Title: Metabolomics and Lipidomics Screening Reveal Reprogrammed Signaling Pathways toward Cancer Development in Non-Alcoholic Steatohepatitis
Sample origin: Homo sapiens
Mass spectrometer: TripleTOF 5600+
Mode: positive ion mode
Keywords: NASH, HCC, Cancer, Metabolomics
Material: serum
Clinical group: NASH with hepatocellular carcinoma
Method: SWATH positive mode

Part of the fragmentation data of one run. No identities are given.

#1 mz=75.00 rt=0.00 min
strong (>30%): 59.052
medium (5-30%): 53.005 53.042 55.056 61.038 65.044 69.049 70.041
weak (<5%): 51.025 56.056 58.871 60.056 60.086 60.991 70.070

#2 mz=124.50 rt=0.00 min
strong (>30%): 58.066 59.050 65.040 77.039 91.054 118.086
medium (5-30%): 51.023 55.056 59.073 60.050 60.986 61.030 67.050 70.068 72.080 73.065 78.041 79.054 80.049 80.945 81.037 81.069 83.049 84.962 93.035 93.070 103.055 107.085 109.016 109.068 111.046 115.078 117.070 119.089 121.033 122.058

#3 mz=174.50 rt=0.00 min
strong (>30%): 55.053 56.942 65.039 67.055 69.069 77.038 79.053 81.068 84.959 91.053 93.067 97.969 105.030 107.085 109.101 115.054 121.026 133.097 141.958 149.023 153.127 161.097 163.041 165.066 170.094 171.121
medium (5-30%): 59.048 113.962 117.066 121.101 123.081 128.061 132.051 135.116 152.143 169.077

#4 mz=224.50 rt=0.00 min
strong (>30%): 149.022 205.158 219.173 220.180
medium (5-30%): 57.069 69.068 77.036 91.052 93.068 95.084 111.114 119.086 121.028 129.070 131.082 133.100 135.117 140.998 145.099 147.078 149.131 151.114 155.078 158.026 159.065 165.057 173.080 177.054 177.128 203.147 206.162 207.173 209.159 217.108 217.191 222.117

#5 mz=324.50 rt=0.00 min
strong (>30%): 98.980 111.116 112.894 114.894 117.070 122.922 149.025 197.928 199.167 223.068 251.047 257.247 267.082 273.181 276.097 279.232 282.056 307.084 311.221 313.277 314.131 316.158 317.123 318.125 319.305 321.908
medium (5-30%): 151.082 156.091 171.064 171.113 215.038 293.864 305.132 307.228 315.175 315.230

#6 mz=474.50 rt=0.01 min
strong (>30%): 147.063 207.030 221.083 281.054 341.016 342.015 429.087 445.120
medium (5-30%): 73.046 112.894 114.890 148.066 149.052 209.025 222.080 223.070 225.045 282.051 283.049 295.097 324.982 325.987 336.689 343.019 344.015 369.122 370.125 430.089 431.084 443.147 446.122 447.114 459.181 460.167 464.143 468.470

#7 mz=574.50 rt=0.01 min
strong (>30%): 112.894 114.894 221.084 262.759 281.047 313.272 317.107 336.688 338.697 346.732 355.067 370.131 372.664 373.115 432.664 446.139 475.005 508.558 541.486 545.504 550.541 551.499 552.224 569.496
medium (5-30%): 264.760 295.087 334.691 337.738 340.677 369.125 371.127 380.699 411.326 523.462 565.455 571.408

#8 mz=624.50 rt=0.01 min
strong (>30%): 355.070 610.178 611.182 612.185
medium (5-30%): 221.083 267.000 281.050 356.077 357.069 371.094 415.030 578.134 613.185 614.165
weak (<5%): 112.896 222.087 269.007 282.053 283.063 295.102 358.076 369.230 400.983 611.503

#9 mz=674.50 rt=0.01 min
strong (>30%): 112.895 295.112 336.693 341.018 355.069 369.133 374.650 394.264 429.086 430.084 431.072 656.589 672.499
medium (5-30%): 114.893 193.125 207.033 221.085 260.765 322.714 356.072 357.062 359.044 383.311 468.559 484.546 540.510 566.614 633.670 645.481 653.539 654.478 657.493 661.484 666.451 668.644 671.540

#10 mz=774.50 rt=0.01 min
strong (>30%): 112.895 334.688 341.019 493.352 716.389 758.238 759.223 760.227 761.222
medium (5-30%): 114.891 260.754 280.808 281.042 283.042 296.100 322.726 429.087 440.392 488.518 495.396 503.114 504.114 522.513 542.528 632.398 676.552 678.401 688.331 692.380 696.364 716.476 728.539 754.651 758.190 762.204 768.703

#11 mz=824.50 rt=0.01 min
strong (>30%): 112.894 114.893 260.766 262.761 336.676 338.697 355.072 356.069 442.692 551.507 554.477 562.480 564.522 568.546 622.493 636.425 644.466 698.424 802.419 810.544
medium (5-30%): 221.082 282.046 362.725 429.100 484.552 538.483 544.510 634.431 638.436 701.412 732.367 746.310 760.361 766.346 794.303 810.335

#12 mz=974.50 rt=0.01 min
strong (>30%): 112.895 114.893 690.358 810.423 820.271 844.201 854.231 859.244 914.183 918.163 932.110 934.181 936.159 958.127 970.113
medium (5-30%): 260.752 262.754 484.550 522.503 634.417 714.413 766.330 772.327 786.279 822.464 840.213 842.241 846.241 858.189 861.771 900.189 912.186 937.179 950.281 960.254 968.125
